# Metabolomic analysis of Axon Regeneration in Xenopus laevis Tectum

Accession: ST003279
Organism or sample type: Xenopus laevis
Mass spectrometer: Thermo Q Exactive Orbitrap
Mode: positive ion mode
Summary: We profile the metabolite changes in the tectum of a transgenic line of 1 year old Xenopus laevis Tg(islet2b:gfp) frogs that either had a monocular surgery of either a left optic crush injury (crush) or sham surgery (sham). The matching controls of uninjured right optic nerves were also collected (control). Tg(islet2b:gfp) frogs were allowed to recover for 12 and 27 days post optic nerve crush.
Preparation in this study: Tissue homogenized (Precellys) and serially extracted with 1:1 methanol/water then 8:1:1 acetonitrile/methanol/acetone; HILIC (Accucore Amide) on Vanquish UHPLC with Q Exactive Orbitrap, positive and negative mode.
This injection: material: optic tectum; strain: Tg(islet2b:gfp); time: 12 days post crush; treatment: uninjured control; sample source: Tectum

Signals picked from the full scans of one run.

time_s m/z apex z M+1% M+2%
792 160.1328 4.6e4 - - -
792 256.1747 4.6e4 - - -
792 374.3407 4.6e4 1 29 -
792 371.0912 4.3e4 - - -
792 228.2680 4.3e4 - - -
792 254.2835 4.3e4 - - -
792 476.3052 4.0e4 - - -
792 147.1206 3.8e4 - - -
792 708.4873 3.7e4 1 44 -
792 158.1536 3.7e4 - - -
792 122.0964 3.6e4 - - -
792 193.1808 3.6e4 - - -
792 222.1694 3.5e4 - - -
792 120.0807 3.3e4 - - -
794 625.3904 5.3e4 1 37 -
794 669.4165 3.5e4 - - -
795 273.1664 5.2e5 1 12 -
795 304.2990 5.2e5 - - -
795 146.1172 4.5e5 - - -
795 83.0608 4.1e5 - - -
795 113.1074 4.1e5 - - -
795 256.2991 3.5e5 1 17 -
795 118.1226 2.8e5 1 6 -
795 360.3613 2.8e5 - - -
795 305.1562 2.8e5 1 12 -
795 261.1301 2.6e5 1 11 -
795 79.9902 2.4e5 - - -
795 217.1041 2.1e5 1 6 -
795 87.1002 1.7e5 - - -
795 349.1823 1.7e5 1 11 -
795 116.1070 1.6e5 1 7 -
795 95.0607 1.6e5 - - -
795 103.0950 1.6e5 1 9 -
795 132.1017 1.5e5 - - -
795 111.0918 1.3e5 - - -
795 409.1823 1.3e5 - - -
795 324.1502 1.3e5 1 23 -
795 299.3129 1.2e5 - - -
795 393.2083 1.2e5 1 19 -
795 453.2083 1.1e5 1 18 -
795 105.1042 1.0e5 - - -
795 196.2055 1.0e5 1 16 -
795 100.1123 8.9e4 - - -
795 342.3357 8.8e4 - - -
795 493.3122 8.7e4 1 24 -
795 153.1383 8.4e4 - - -
795 331.2081 8.4e4 - - -
795 81.0452 8.0e4 - - -
795 119.1179 7.8e4 - - -
795 125.1072 7.8e4 - - -
795 130.1588 7.7e4 - - -
795 226.9509 7.6e4 - - -
795 255.1559 7.5e4 - - -
795 106.0459 7.5e4 - - -
795 226.0115 7.5e4 - - -
795 205.1905 7.3e4 - - -
795 318.2913 7.2e4 1 19 -
795 353.1847 7.0e4 1 12 -
795 139.1227 6.7e4 - - -
795 537.3384 6.6e4 1 35 -
795 150.1274 6.5e4 - - -
795 318.2782 6.4e4 - - -
795 202.1797 6.4e4 - - -
795 336.2734 6.4e4 1 19 -
795 641.3645 6.4e4 1 32 -
795 541.2606 6.3e4 1 27 -
795 620.4351 6.3e4 - - -
795 123.0790 6.2e4 - - -
795 284.2059 5.9e4 - - -
795 300.2008 5.8e4 - - -
795 348.3250 5.7e4 - - -
795 277.1041 5.5e4 - - -
795 301.3286 5.5e4 - - -
795 481.2606 5.4e4 1 27 -
795 432.2791 5.4e4 - - -
795 280.2991 5.2e4 1 21 -
795 97.0763 5.1e4 - - -
795 106.1114 4.8e4 - - -
795 89.1158 4.8e4 - - -
795 685.3906 4.8e4 1 34 -
795 314.2009 4.8e4 - - -
795 449.2860 4.4e4 - - -
795 114.1278 4.2e4 - - -
795 108.0809 4.1e4 - - -
795 314.3044 4.1e4 - - -
795 280.0959 4.1e4 - - -
795 136.1118 4.1e4 - - -
795 199.0007 4.1e4 - - -
795 94.0655 4.0e4 - - -
795 525.2867 4.0e4 - - -
795 101.1076 3.9e4 - - -
795 279.0832 3.8e4 - - -
795 193.1331 3.8e4 - - -
795 488.3566 3.7e4 - - -
795 347.3127 3.6e4 - - -
795 127.1228 3.4e4 - - -
795 729.4166 3.3e4 - - -
795 242.9248 3.3e4 - - -
798 167.1538 1.7e5 - - -
806 83.0608 1.2e5 - - -
